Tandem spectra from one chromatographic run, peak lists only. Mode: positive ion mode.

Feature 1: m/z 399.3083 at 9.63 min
115.9642, 106; 133.9746, 50; 184.0753, 71; 396.4554, 112; 397.2928, 61; 399.3070, 999

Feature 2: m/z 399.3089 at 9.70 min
115.9634, 178; 116.9697, 83; 117.9585, 55; 118.9676, 61; 133.9739, 98; 149.9837, 55; 184.0709, 80; 396.4576, 67; 397.2926, 54; 399.3071, 999

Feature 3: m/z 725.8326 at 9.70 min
87.0451, 63; 108.0851, 56; 115.0755, 55; 117.0896, 144; 146.9804, 231; 175.1333, 104; 184.0737, 132; 313.2026, 58; 337.1023, 52; 389.2440, 72; 438.2883, 89; 438.7892, 50; 505.3356, 72; 523.4700, 81; 545.4559, 108; 563.3775, 74; 641.9291, 60; 669.4465, 95; 670.4458, 61; 722.8159, 52; 725.8357, 999

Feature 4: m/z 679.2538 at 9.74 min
337.0540, 32; 337.1046, 500; 338.1083, 121; 365.1359, 999; 366.1388, 269

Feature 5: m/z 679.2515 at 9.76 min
337.1049, 524; 338.1074, 123; 365.1363, 999; 366.1382, 257

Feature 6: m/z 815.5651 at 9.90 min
117.0908, 108; 175.1303, 36; 184.0748, 52; 215.1422, 31; 429.2809, 37; 447.2898, 50; 505.3310, 62; 563.3759, 66; 621.4139, 44; 679.4640, 55; 737.5013, 52; 796.5525, 31; 815.5620, 999

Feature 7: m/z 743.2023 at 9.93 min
115.0750, 345; 117.0930, 512; 157.1199, 752; 175.1275, 425; 184.0739, 999; 186.1246, 571; 380.7562, 285; 389.2461, 564; 409.2688, 366; 438.2866, 707; 447.2978, 675; 467.3040, 619; 467.8083, 310; 505.3367, 452; 525.3502, 404; 563.3758, 592; 621.4210, 271; 679.4540, 526; 737.5003, 693

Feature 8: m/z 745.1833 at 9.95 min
99.0801, 44; 117.0896, 43; 157.1027, 70; 175.1356, 65; 184.0747, 99; 186.1226, 42; 342.2238, 38; 351.7233, 35; 380.2477, 78; 389.2506, 51; 409.2702, 68; 409.7711, 62; 438.2865, 68; 438.7946, 78; 447.2944, 61; 467.3080, 102; 467.8147, 33; 496.3321, 101; 496.8311, 55; 505.3292, 49; 525.3531, 63; 526.3539, 31; 554.3698, 54; 563.3771, 34; 641.4250, 31; 737.5003, 115; 745.1819, 999

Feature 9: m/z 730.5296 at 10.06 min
87.0453, 32; 99.0799, 32; 108.0851, 119; 115.0757, 72; 117.0903, 111; 137.1076, 45; 157.1197, 55; 166.1261, 51; 175.1324, 100; 184.0730, 999; 185.0739, 53; 186.1230, 45; 233.1725, 42; 389.2499, 30; 447.2921, 39; 505.3315, 31; 621.4147, 40; 679.4623, 31

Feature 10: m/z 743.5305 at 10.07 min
117.0914, 500; 155.0786, 224; 157.1213, 440; 232.1132, 252; 313.2033, 452; 371.2360, 293; 380.2462, 383; 380.7451, 319; 389.2504, 423; 409.2716, 276; 438.2812, 549; 438.7825, 300; 447.2921, 842; 448.3001, 233; 467.3078, 733; 468.3104, 276; 496.3333, 999; 496.8257, 361; 505.3370, 454; 525.8502, 302; 553.3668, 240; 554.3657, 316; 564.3871, 231; 583.3965, 276; 621.4197, 459; 679.4589, 435; 737.5026, 542; 738.5167, 247

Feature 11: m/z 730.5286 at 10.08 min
81.0326, 31; 87.0463, 44; 108.0869, 110; 115.0767, 54; 117.0905, 119; 124.9999, 31; 137.1066, 58; 157.1221, 73; 166.1260, 49; 175.1317, 74; 184.0728, 999; 185.0790, 35; 195.1483, 53; 233.1756, 70; 389.2538, 31; 447.2922, 44; 505.3357, 41

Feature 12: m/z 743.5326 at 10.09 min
87.0438, 430; 99.0829, 463; 115.0731, 268; 117.0903, 389; 175.1323, 345; 186.1228, 397; 233.1720, 373; 313.1967, 492; 331.2132, 270; 342.2170, 304; 351.2261, 335; 380.2434, 502; 389.2498, 422; 409.2683, 384; 438.2902, 999; 447.2899, 479; 467.3157, 533; 467.8076, 299; 496.3322, 337; 505.3370, 371; 525.3453, 314; 525.8536, 270; 526.3597, 276; 554.3734, 415; 563.3862, 327; 621.4208, 711; 679.4658, 458; 737.4975, 523

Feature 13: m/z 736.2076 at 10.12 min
117.0924, 104; 157.1027, 65; 157.1203, 72; 175.1313, 82; 184.0730, 999; 185.0774, 95; 313.2011, 81; 331.2109, 68; 380.2443, 75; 389.2544, 62; 409.2694, 135; 409.7731, 54; 438.2906, 137; 447.2925, 112; 448.2963, 53; 467.3131, 133; 467.8103, 93; 496.3310, 184; 496.8382, 66; 505.3384, 92; 525.3525, 86; 525.8538, 64; 554.3698, 130; 563.3829, 61; 583.3987, 65; 621.4215, 63; 679.4649, 103; 733.5662, 74

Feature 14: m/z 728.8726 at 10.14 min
81.0343, 62; 87.0426, 121; 99.0820, 173; 108.0856, 201; 115.0751, 124; 117.0913, 341; 137.1053, 106; 157.1200, 125; 175.1320, 199; 177.1211, 52; 184.0734, 999; 186.1248, 152; 195.1486, 52; 233.1743, 165; 291.2139, 54; 313.1977, 69; 389.2531, 132; 447.2919, 126; 505.3376, 110; 563.3826, 125; 621.4214, 52; 622.4279, 58; 679.4617, 85

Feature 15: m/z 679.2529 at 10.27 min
337.1051, 508; 338.1088, 84; 365.1360, 999; 366.1390, 199

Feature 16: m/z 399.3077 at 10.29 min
105.0334, 59; 115.9641, 132; 116.9730, 79; 117.9594, 59; 133.9766, 79; 159.0155, 47; 247.9342, 72; 397.2938, 58; 399.3086, 999

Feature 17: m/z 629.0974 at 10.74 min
157.1030, 27; 174.0711, 33; 203.0936, 30; 209.0326, 27; 232.1150, 54; 313.1935, 36; 319.1808, 29; 409.2671, 44; 409.7710, 38; 438.2898, 26; 447.2923, 37; 481.2276, 30; 496.3268, 26; 563.3819, 43; 612.6040, 26; 621.4185, 43; 622.4198, 31; 629.0947, 999

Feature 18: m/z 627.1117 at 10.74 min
541.0100, 31; 542.0122, 89; 560.0151, 31; 623.0292, 119; 624.0330, 999; 625.0380, 127

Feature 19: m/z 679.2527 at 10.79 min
337.1055, 410; 338.1051, 78; 365.1356, 999; 366.1397, 213

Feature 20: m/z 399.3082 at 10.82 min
115.9651, 119; 116.9700, 64; 117.9593, 60; 133.9749, 75; 399.3098, 999

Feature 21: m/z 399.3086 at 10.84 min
115.9624, 111; 116.9706, 60; 117.9591, 65; 133.9750, 58; 399.3073, 999

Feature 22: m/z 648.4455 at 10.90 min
284.3001, 35; 331.2124, 30; 337.1044, 999; 338.1070, 129; 380.2445, 51; 389.2507, 63; 409.2730, 32; 438.2834, 68; 447.2929, 70; 467.3106, 46; 467.8144, 61; 496.3300, 65; 505.3294, 40; 525.3510, 45; 563.3754, 46; 621.4203, 70; 630.6107, 32; 648.4441, 674

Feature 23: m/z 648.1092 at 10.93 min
117.0911, 32; 117.9608, 33; 155.0783, 46; 174.0713, 38; 203.0901, 49; 262.1320, 34; 337.1031, 805; 338.1068, 116; 351.2266, 39; 380.2458, 49; 389.2531, 69; 409.2651, 34; 409.7659, 44; 438.2904, 115; 438.7953, 41; 447.2906, 69; 467.3075, 70; 496.3286, 36; 505.3397, 89; 563.3739, 79; 621.4222, 95; 630.6136, 37; 648.1099, 999

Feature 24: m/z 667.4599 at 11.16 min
387.2356, 61; 389.2501, 59; 409.2647, 96; 438.2918, 91; 447.2884, 94; 481.2361, 54; 496.3260, 75; 505.3339, 118; 563.3721, 104; 621.4211, 94; 667.4564, 999

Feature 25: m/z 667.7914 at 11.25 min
157.1023, 26; 174.0677, 26; 175.1328, 53; 307.1039, 42; 313.2016, 40; 331.2058, 31; 351.2241, 32; 371.2415, 73; 380.2503, 50; 387.2244, 24; 389.2521, 74; 409.2708, 50; 438.2888, 88; 447.2906, 43; 467.3094, 37; 467.8119, 40; 496.3364, 38; 505.3393, 46; 525.3569, 53; 563.3737, 75; 564.3767, 28; 621.4160, 65; 622.4290, 26; 667.7917, 999

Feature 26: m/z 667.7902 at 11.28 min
115.0749, 48; 117.0917, 61; 157.1033, 84; 174.0700, 58; 175.1288, 43; 186.1194, 42; 203.0956, 33; 232.1148, 42; 290.1564, 36; 380.2415, 76; 380.7470, 50; 389.2544, 54; 409.2726, 84; 438.2926, 76; 447.2908, 83; 467.3133, 68; 496.3269, 65; 505.3335, 96; 563.3816, 57; 583.3967, 36; 621.4178, 65; 667.7937, 999

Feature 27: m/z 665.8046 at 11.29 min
117.0915, 777; 351.2256, 400; 380.2456, 659; 389.2494, 999; 409.2668, 840; 447.2860, 495; 448.2984, 386; 467.8151, 381; 495.2677, 377; 496.8336, 718; 505.3299, 677; 563.3734, 377; 564.3862, 581; 621.4139, 613

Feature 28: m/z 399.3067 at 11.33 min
115.9648, 110; 116.9726, 46; 117.9597, 67; 133.9748, 44; 264.1006, 28; 352.6829, 62; 399.3083, 999

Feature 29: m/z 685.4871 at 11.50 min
115.0753, 407; 117.0925, 609; 175.1320, 434; 186.1200, 343; 239.0959, 303; 264.2706, 306; 313.1949, 394; 331.2112, 357; 342.2201, 336; 380.2474, 323; 380.7516, 373; 389.2552, 626; 409.2672, 999; 438.2859, 316; 438.7947, 383; 447.2957, 945; 467.3120, 434; 496.3297, 511; 496.8370, 562; 505.3311, 622; 563.3760, 478; 621.4177, 336; 622.4371, 310; 679.4645, 827

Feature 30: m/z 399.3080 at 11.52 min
115.9635, 106; 116.9721, 75; 133.9739, 100; 149.0604, 40; 149.9830, 46; 247.9267, 44; 399.3074, 999

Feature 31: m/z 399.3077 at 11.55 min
115.9646, 122; 117.9607, 75; 135.9708, 39; 397.2946, 39; 399.3093, 999

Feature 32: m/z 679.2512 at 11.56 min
117.0906, 59; 186.1250, 32; 252.2703, 36; 264.2697, 119; 337.0345, 34; 337.1020, 401; 338.1063, 123; 365.1353, 999; 366.1366, 181; 389.2471, 38; 409.2715, 48; 438.2816, 30; 447.2907, 37; 467.3170, 53; 467.8089, 47; 505.3323, 35; 563.3765, 34

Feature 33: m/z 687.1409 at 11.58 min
117.0900, 44; 157.1076, 27; 175.1295, 30; 186.1245, 54; 209.0333, 26; 264.2699, 26; 313.2001, 41; 371.2468, 26; 380.2411, 27; 389.2479, 72; 409.2637, 30; 409.7755, 40; 438.2864, 49; 438.7871, 25; 447.2933, 52; 467.3088, 56; 496.3275, 33; 505.3336, 59; 563.3748, 72; 621.4243, 46; 622.0250, 39; 622.4165, 26; 679.4603, 54; 680.4707, 28; 687.1382, 999

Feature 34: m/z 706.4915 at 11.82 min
81.0332, 32; 115.0759, 49; 117.0912, 51; 175.1340, 40; 215.1468, 38; 233.1745, 42; 331.2147, 30; 365.1354, 611; 366.1401, 98; 380.2469, 47; 380.7533, 31; 409.2679, 33; 438.2921, 89; 447.2928, 81; 496.3250, 58; 496.8366, 36; 505.3405, 34; 554.3847, 36; 621.4111, 44; 679.4556, 53; 706.4884, 999

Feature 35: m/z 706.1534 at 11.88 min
117.0918, 71; 157.1233, 36; 233.1778, 33; 331.2116, 33; 365.1357, 533; 366.1425, 97; 380.2552, 46; 389.2514, 52; 409.2687, 107; 409.7668, 33; 429.2794, 31; 438.2849, 59; 438.7861, 32; 447.2917, 81; 467.3102, 82; 467.8112, 58; 495.8232, 29; 496.3293, 63; 505.3392, 38; 525.3586, 42; 554.3790, 32; 563.3812, 29; 583.8978, 32; 621.4210, 37; 679.4582, 61; 706.1508, 999

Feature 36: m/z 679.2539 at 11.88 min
264.2697, 31; 337.1038, 479; 338.1065, 111; 365.1351, 999; 366.1389, 277

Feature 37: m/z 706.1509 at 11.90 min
117.0892, 59; 186.1261, 22; 299.0593, 30; 365.0844, 22; 365.1357, 480; 366.1404, 113; 380.2462, 44; 389.2466, 50; 390.2571, 43; 409.2567, 27; 438.2862, 89; 438.7914, 22; 447.2925, 47; 467.3065, 55; 496.3257, 40; 496.8304, 36; 505.3364, 66; 506.3322, 25; 554.3704, 42; 563.3807, 37; 564.3743, 26; 621.4213, 31; 641.4368, 24; 679.4645, 49; 706.1530, 999

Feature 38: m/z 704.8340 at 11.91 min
99.0807, 72; 115.0766, 76; 117.0907, 84; 175.1365, 83; 244.1683, 86; 313.1970, 102; 365.1374, 999; 366.1417, 205; 371.2402, 90; 380.2498, 160; 389.2529, 145; 409.2672, 167; 438.2914, 119; 447.2904, 146; 467.3058, 107; 496.3366, 144; 496.8320, 79; 505.3375, 125; 525.3522, 83; 554.3719, 102; 621.4160, 185; 679.4534, 135

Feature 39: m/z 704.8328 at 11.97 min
117.0931, 77; 157.1160, 55; 186.1216, 46; 351.2260, 82; 365.1359, 999; 366.1386, 135; 380.2475, 80; 389.2601, 56; 409.2558, 73; 438.2868, 61; 438.7925, 67; 447.2939, 81; 467.3065, 82; 496.3309, 109; 505.3322, 75; 554.3569, 69; 555.3776, 46; 563.3738, 132; 621.4244, 96; 679.4671, 66

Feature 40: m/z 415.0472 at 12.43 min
105.0337, 429; 106.0371, 51; 149.0593, 999; 150.0637, 116; 150.9833, 137; 168.9898, 35; 176.9990, 48; 194.9702, 49; 195.0096, 58; 212.9858, 152; 220.9876, 38; 230.9953, 97; 238.9993, 190; 240.0062, 36; 265.0174, 68; 266.9107, 44; 283.0267, 319; 284.0257, 56; 371.0399, 30

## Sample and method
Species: Homo sapiens
Acquired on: maXis
Preparation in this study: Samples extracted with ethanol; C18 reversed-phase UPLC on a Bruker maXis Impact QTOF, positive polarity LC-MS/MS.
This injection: method: C18 RP-UPLC maXis Impact positive mode; clinical group: healthy late preterm infant; material: feces
